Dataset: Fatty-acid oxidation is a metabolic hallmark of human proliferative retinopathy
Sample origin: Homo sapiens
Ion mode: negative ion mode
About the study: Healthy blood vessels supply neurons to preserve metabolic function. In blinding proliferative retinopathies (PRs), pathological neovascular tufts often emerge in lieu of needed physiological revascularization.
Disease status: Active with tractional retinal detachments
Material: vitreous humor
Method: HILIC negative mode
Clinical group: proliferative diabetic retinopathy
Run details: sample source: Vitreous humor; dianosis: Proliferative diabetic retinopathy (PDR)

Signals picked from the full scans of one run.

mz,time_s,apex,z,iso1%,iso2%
153.017,103,6.6e5,1,6,-
76.970,103,1.2e6,-,-,-
149.046,103,9.0e5,-,-,-
125.024,103,2.8e5,-,-,-
302.045,103,2.3e5,-,-,-
281.036,104,2.2e5,-,-,-
141.001,104,1.6e5,-,-,-
111.020,104,1.9e6,-,-,-
76.970,104,1.1e6,-,-,-
100.934,105,7.6e5,-,-,-
253.093,105,4.0e5,-,-,-
153.017,105,6.6e5,-,-,-
327.172,105,5.0e5,-,-,-
123.012,105,1.1e6,-,-,-
160.912,105,3.8e5,-,-,-
83.014,105,3.1e5,-,-,-
238.039,105,1.8e5,-,-,-
217.048,106,1.4e6,-,-,-
87.009,106,8.6e5,-,-,-
214.079,106,2.8e5,-,-,-
95.014,106,8.1e5,-,-,-
107.035,106,4.4e5,-,-,-
158.912,106,3.4e5,-,-,-
179.047,106,2.2e5,-,-,-
116.072,106,1.9e5,-,-,-
249.976,107,2.2e5,-,-,-
153.017,107,7.2e5,-,-,-
219.046,107,5.1e5,-,-,-
245.044,107,2.0e5,-,-,-
83.014,108,4.2e5,-,-,-
155.066,108,2.6e5,-,-,-
87.009,108,1.5e6,-,-,-
107.035,108,6.5e5,-,-,-
168.042,108,2.4e5,-,-,-
369.121,108,8.0e5,-,-,-
86.000,109,5.1e5,-,-,-
368.125,109,2.2e5,-,-,-
242.052,109,1.1e6,-,-,-
83.014,109,5.8e5,-,-,-
95.014,110,1.6e6,-,-,-
223.020,110,3.0e5,-,-,-
255.144,110,1.7e5,-,-,-
108.996,110,1.9e6,-,-,-
183.076,110,5.2e5,-,-,-
181.080,110,2.9e5,-,-,-
108.996,111,1.7e6,-,-,-
172.109,111,2.7e5,-,-,-
217.036,111,1.9e5,-,-,-
101.020,111,1.7e5,-,-,-
241.093,111,1.7e5,-,-,-
98.036,111,1.3e6,-,-,-
83.014,111,9.9e5,-,-,-
105.989,111,1.7e5,-,-,-
196.048,111,1.5e5,-,-,-
202.120,112,9.9e5,-,-,-
361.135,112,2.4e5,-,-,-
99.009,112,2.1e5,-,-,-
112.986,112,1.8e5,-,-,-
403.092,112,1.7e5,-,-,-
164.058,112,7.4e5,-,-,-
343.167,112,6.6e5,1,24,-
293.176,112,2.1e5,-,-,-
179.070,113,2.4e5,-,-,-
212.092,113,1.9e5,-,-,-
385.081,113,2.7e5,-,-,-
128.047,113,5.7e5,-,-,-
181.078,113,2.2e5,-,-,-
156.991,113,2.1e5,-,-,-
344.122,113,1.8e5,-,-,-
264.073,113,1.6e5,-,-,-
113.020,113,2.8e5,-,-,-
179.048,114,9.9e5,-,-,-
113.028,114,2.9e5,-,-,-
257.089,114,1.9e5,-,-,-
119.039,115,2.9e5,-,-,-
83.014,116,1.9e6,-,-,-
179.048,116,1.3e6,-,-,-
89.021,116,8.6e5,-,-,-
310.116,116,1.7e5,-,-,-
212.067,116,5.2e5,-,-,-
81.035,116,4.9e5,-,-,-
179.043,116,2.5e5,-,-,-
463.328,117,2.4e5,-,-,-
309.171,117,2.3e5,-,-,-
311.169,117,1.7e5,-,-,-
113.027,117,1.0e6,-,-,-
119.038,117,9.5e5,-,-,-
323.044,117,2.5e5,-,-,-
143.021,118,1.7e5,-,-,-
113.020,118,3.8e5,-,-,-
385.070,118,3.7e5,-,-,-
179.072,119,1.9e5,-,-,-
113.020,119,5.0e5,-,-,-
143.029,119,3.0e5,-,-,-
225.062,119,1.1e6,-,-,-
72.993,119,4.6e5,-,-,-
161.052,119,3.4e5,-,-,-
217.037,119,2.1e5,-,-,-
171.028,120,3.8e5,-,-,-
407.436,120,2.1e5,-,-,-
150.049,120,7.1e5,-,-,-
179.069,120,3.5e5,-,-,-
179.040,120,2.5e5,-,-,-
161.052,120,4.0e5,-,-,-
529.018,121,2.1e5,-,-,-
153.017,121,1.0e6,-,-,-
91.029,121,9.0e5,-,-,-
113.028,121,8.2e5,-,-,-
385.061,121,3.3e5,-,-,-
99.045,121,9.6e5,-,-,-
99.009,121,4.8e5,-,-,-
73.029,121,1.9e6,-,-,-
87.045,121,1.4e6,-,-,-
269.088,121,1.4e6,-,-,-
361.124,121,5.5e5,-,-,-
298.990,121,4.0e5,-,-,-
419.086,121,2.8e5,-,-,-
115.040,122,1.4e6,-,-,-
212.086,122,5.2e5,-,-,-
381.102,122,3.9e5,-,-,-
191.056,122,2.2e5,-,-,-
243.049,122,2.2e5,-,-,-
133.039,122,2.0e5,-,-,-
299.098,122,1.2e6,-,-,-
75.009,122,5.5e5,-,-,-
126.028,122,3.4e5,-,-,-
517.159,122,3.3e5,-,-,-
564.133,122,3.1e5,-,-,-
528.997,122,3.0e5,-,-,-
97.029,122,1.6e6,-,-,-
81.035,122,7.8e5,-,-,-
96.017,122,3.7e5,-,-,-
221.067,123,1.1e6,-,-,-
117.019,123,3.2e5,-,-,-
435.297,123,2.3e5,-,-,-
132.038,123,9.7e5,-,-,-
221.012,123,6.6e5,-,-,-
145.039,123,4.2e5,-,-,-
103.029,123,4.0e5,-,-,-
239.023,123,7.4e5,-,-,-
163.050,123,6.3e5,-,-,-
130.944,123,3.5e5,-,-,-
179.134,123,2.1e5,-,-,-
201.038,123,6.1e5,-,-,-
261.059,124,9.2e5,-,-,-
321.081,124,5.3e5,-,-,-
563.130,124,1.2e6,-,-,-
182.064,124,3.0e5,-,-,-
212.085,124,5.2e5,-,-,-
212.061,124,2.1e5,-,-,-
101.028,124,4.1e5,-,-,-
369.110,124,3.2e5,-,-,-
241.082,124,3.1e5,-,-,-
217.037,124,2.2e5,-,-,-
99.009,125,5.1e5,-,-,-
161.040,125,3.0e5,-,-,-
194.082,125,4.4e5,-,-,-
218.033,125,4.4e5,-,-,-
97.004,125,3.6e5,-,-,-
133.051,125,2.7e5,-,-,-
114.031,125,4.6e5,-,-,-
119.030,125,3.6e5,-,-,-
479.053,126,4.7e5,-,-,-
309.171,126,2.4e5,-,-,-
99.009,126,4.1e5,-,-,-
265.148,126,2.8e5,-,-,-
73.018,126,2.6e5,-,-,-
280.979,126,2.4e5,-,-,-
71.050,127,3.0e5,-,-,-
153.188,127,2.3e5,-,-,-
103.040,127,1.9e5,-,-,-
179.002,127,3.9e5,-,-,-
403.072,127,3.7e5,-,-,-
228.160,127,2.1e5,-,-,-
311.169,127,1.9e5,-,-,-
242.176,127,6.4e5,-,-,-
547.168,127,2.9e5,-,-,-
101.021,127,2.7e5,-,-,-
206.118,128,1.7e5,-,-,-
311.098,128,6.4e5,1,13,-
113.029,128,3.6e5,-,-,-
386.182,128,2.1e5,-,-,-
105.019,128,3.8e5,-,-,-
79.650,128,2.8e5,-,-,-
100.156,128,2.5e5,-,-,-
112.986,128,1.8e5,-,-,-
179.050,128,8.9e5,-,-,-
119.030,128,2.1e5,-,-,-
161.039,128,2.0e5,-,-,-
156.991,129,1.7e5,-,-,-
245.066,130,7.2e5,-,-,-
212.065,130,6.3e5,-,-,-
223.020,130,2.7e5,-,-,-
202.887,130,1.8e5,-,-,-
296.463,130,1.7e5,-,-,-
423.126,130,2.6e5,-,-,-
159.188,130,1.9e5,-,-,-
137.036,130,4.1e5,-,-,-
347.075,130,3.2e5,-,-,-
110.025,130,1.9e5,-,-,-
141.001,130,1.6e5,-,-,-
101.934,130,1.6e5,-,-,-
212.065,131,7.1e5,-,-,-
244.059,131,4.1e5,-,-,-
183.041,131,4.0e5,-,-,-
94.981,131,1.3e6,-,-,-
130.944,131,4.0e5,-,-,-
205.160,131,2.5e5,-,-,-
214.079,131,3.2e5,-,-,-
84.009,131,2.2e5,-,-,-
154.947,131,5.9e5,-,-,-
94.981,132,1.6e6,-,-,-
212.086,132,6.7e5,-,-,-
374.094,132,1.6e5,-,-,-
83.014,132,4.2e5,-,-,-
186.655,132,1.9e5,-,-,-
85.029,133,1.2e6,-,-,-
83.014,134,2.6e5,-,-,-
163.113,134,1.7e5,-,-,-
265.044,134,2.1e5,-,-,-
86.000,135,5.8e5,-,-,-
325.066,135,2.9e5,-,-,-
83.014,135,1.9e5,-,-,-
243.052,135,2.0e5,-,-,-
76.970,135,1.3e6,-,-,-
306.058,136,1.7e5,-,-,-
100.934,136,6.4e5,-,-,-
85.029,136,5.8e5,-,-,-
275.054,136,5.2e5,-,-,-
148.991,136,2.5e5,-,-,-
277.051,136,1.8e5,-,-,-
302.045,136,1.9e5,-,-,-
175.051,136,1.6e5,-,-,-
71.014,137,1.7e6,-,-,-
76.970,137,1.4e6,-,-,-
148.991,137,2.5e5,-,-,-
114.028,137,1.8e5,-,-,-
119.017,137,5.8e5,-,-,-
130.087,137,5.6e5,-,-,-
241.093,137,1.8e5,-,-,-
76.970,138,1.4e6,-,-,-
212.092,139,1.7e5,-,-,-
143.035,139,1.1e6,-,-,-
302.073,139,2.6e5,-,-,-
254.961,139,2.2e5,-,-,-
175.035,139,2.1e5,-,-,-
123.012,139,8.2e5,-,-,-
212.084,139,6.1e5,-,-,-
155.002,139,5.5e5,-,-,-
128.072,139,2.8e5,-,-,-
341.109,140,8.0e5,-,-,-
400.092,140,3.5e5,1,18,-
175.051,140,1.8e5,-,-,-
171.139,140,1.6e5,-,-,-
90.986,140,8.6e5,-,-,-
146.082,140,5.7e5,-,-,-
95.980,140,1.8e5,-,-,-
76.970,140,1.4e6,-,-,-
76.970,141,1.6e6,-,-,-
109.996,141,2.6e5,-,-,-
175.051,141,2.1e5,-,-,-
129.019,141,1.8e5,-,-,-
76.970,142,1.6e6,-,-,-
404.105,142,5.8e5,-,-,-
155.002,142,5.1e5,-,-,-
131.091,142,8.3e5,-,-,-
143.035,142,8.0e5,-,-,-
155.947,142,3.0e5,1,9,-
257.046,142,2.1e5,-,-,-
175.036,142,1.9e5,-,-,-
377.086,143,1.0e6,-,-,-
485.193,143,3.2e5,-,-,-
143.035,143,7.4e5,-,-,-
85.029,143,3.1e5,-,-,-
129.019,143,2.0e5,-,-,-
172.073,144,2.8e5,-,-,-
544.176,144,1.6e5,-,-,-
119.035,144,9.3e5,-,-,-
196.062,144,5.5e5,-,-,-
88.040,145,8.9e5,-,-,-
130.082,145,2.5e5,-,-,-
180.053,145,1.9e5,-,-,-
154.062,145,1.6e5,-,-,-
379.083,145,3.5e5,-,-,-
178.051,145,2.4e5,-,-,-
378.089,145,1.7e5,-,-,-
100.934,145,6.7e5,-,-,-
299.063,145,3.7e5,-,-,-
85.029,145,2.9e5,-,-,-
121.030,145,1.9e5,-,-,-
119.017,145,7.0e5,-,-,-
179.048,146,1.7e5,-,-,-
130.082,146,3.7e5,-,-,-
359.120,146,3.1e5,-,-,-
88.040,146,1.8e6,-,-,-
86.000,146,5.1e5,-,-,-
175.051,146,2.0e5,-,-,-
179.064,146,1.8e5,-,-,-
201.038,146,1.6e5,-,-,-
262.104,147,8.7e5,-,-,-
131.084,147,3.4e5,-,-,-
212.067,147,7.3e5,-,-,-
76.970,148,1.6e6,-,-,-
130.082,148,7.3e5,-,-,-
131.093,148,1.9e5,-,-,-
212.061,148,1.9e5,-,-,-
326.146,148,5.9e5,-,-,-
87.009,148,4.4e5,-,-,-
131.084,148,4.3e5,-,-,-
179.064,149,2.1e5,-,-,-
175.051,149,2.0e5,-,-,-
226.075,149,3.2e5,-,-,-
212.067,150,8.9e5,-,-,-
85.029,150,2.2e5,-,-,-
356.175,150,1.5e6,1,13,-
304.053,150,8.4e5,1,13,-
283.164,150,5.0e5,-,-,-
184.095,150,3.0e5,-,-,-
401.131,150,2.8e5,-,-,-
179.048,150,2.6e5,-,-,-
175.035,150,2.2e5,-,-,-
179.050,150,1.9e5,-,-,-
342.159,150,2.0e6,1,12,-
318.068,150,4.6e5,-,-,-
155.947,150,2.9e5,-,-,-
472.204,150,2.1e5,-,-,-
200.039,151,3.9e5,1,9,-
117.019,151,1.7e5,-,-,-
261.059,151,2.8e5,-,-,-
472.179,151,5.1e5,1,25,-
130.063,152,1.8e6,-,-,-
119.017,152,6.9e5,-,-,-
283.139,152,3.4e5,-,-,-
221.012,152,7.3e5,-,-,-
212.060,152,2.0e5,-,-,-
263.107,152,1.8e5,-,-,-
130.082,152,4.9e5,-,-,-
225.062,152,3.6e5,-,-,-
105.019,152,3.1e5,-,-,-
175.051,152,2.0e5,-,-,-
152.044,152,3.1e5,-,-,-
130.091,153,1.1e6,-,-,-
310.126,153,2.1e5,-,-,-
112.052,153,2.2e5,-,-,-
110.993,154,1.8e5,-,-,-
212.067,154,1.0e6,-,-,-
283.114,154,6.7e5,-,-,-
130.083,154,2.9e5,-,-,-
244.065,154,2.7e5,-,-,-
179.066,154,1.6e5,-,-,-
377.172,155,2.0e5,-,-,-
199.019,155,2.3e5,-,-,-
331.061,156,1.8e5,-,-,-
116.072,156,1.7e6,-,-,-
175.035,156,2.0e5,-,-,-
100.934,157,5.9e5,-,-,-
201.125,157,5.2e5,-,-,-
246.995,157,1.9e5,-,-,-
267.036,157,4.7e5,-,-,-
188.970,158,6.8e5,-,-,-
286.046,158,2.0e5,1,17,-
95.980,158,1.9e5,-,-,-
330.998,158,1.8e5,-,-,-
285.047,158,1.6e6,-,-,-
173.958,158,1.4e6,-,-,-
253.021,158,1.4e6,-,-,-
168.963,158,1.3e6,-,-,-
187.973,158,1.0e6,-,-,-
246.940,158,5.5e5,-,-,-
160.912,158,4.0e5,-,-,-
155.947,158,3.9e5,-,-,-
156.944,158,2.6e5,-,-,-
175.051,158,2.6e5,-,-,-
232.979,158,4.9e5,-,-,-
233.924,158,1.9e5,-,-,-
196.994,159,3.4e5,-,-,-
174.962,159,2.1e5,-,-,-
177.040,159,1.2e6,-,-,-
125.018,159,2.2e5,-,-,-
212.061,159,2.2e5,-,-,-
116.067,160,2.1e5,-,-,-
397.227,160,2.2e5,-,-,-
201.026,160,2.1e5,-,-,-
232.925,161,1.2e6,-,-,-
381.232,161,1.7e5,-,-,-
146.082,161,1.3e6,1,8,-
174.955,161,9.2e5,-,-,-
247.041,161,6.4e5,-,-,-
175.036,161,2.5e5,-,-,-
212.039,161,1.6e5,-,-,-
220.119,162,9.2e5,-,-,-
155.002,162,6.5e5,-,-,-
116.067,162,3.6e5,-,-,-
249.038,162,2.5e5,-,-,-
274.060,162,2.3e5,-,-,-
208.935,162,1.8e5,-,-,-
90.986,162,6.9e5,-,-,-
212.061,162,3.0e5,-,-,-
125.018,162,2.3e5,-,-,-
130.087,162,1.8e6,-,-,-
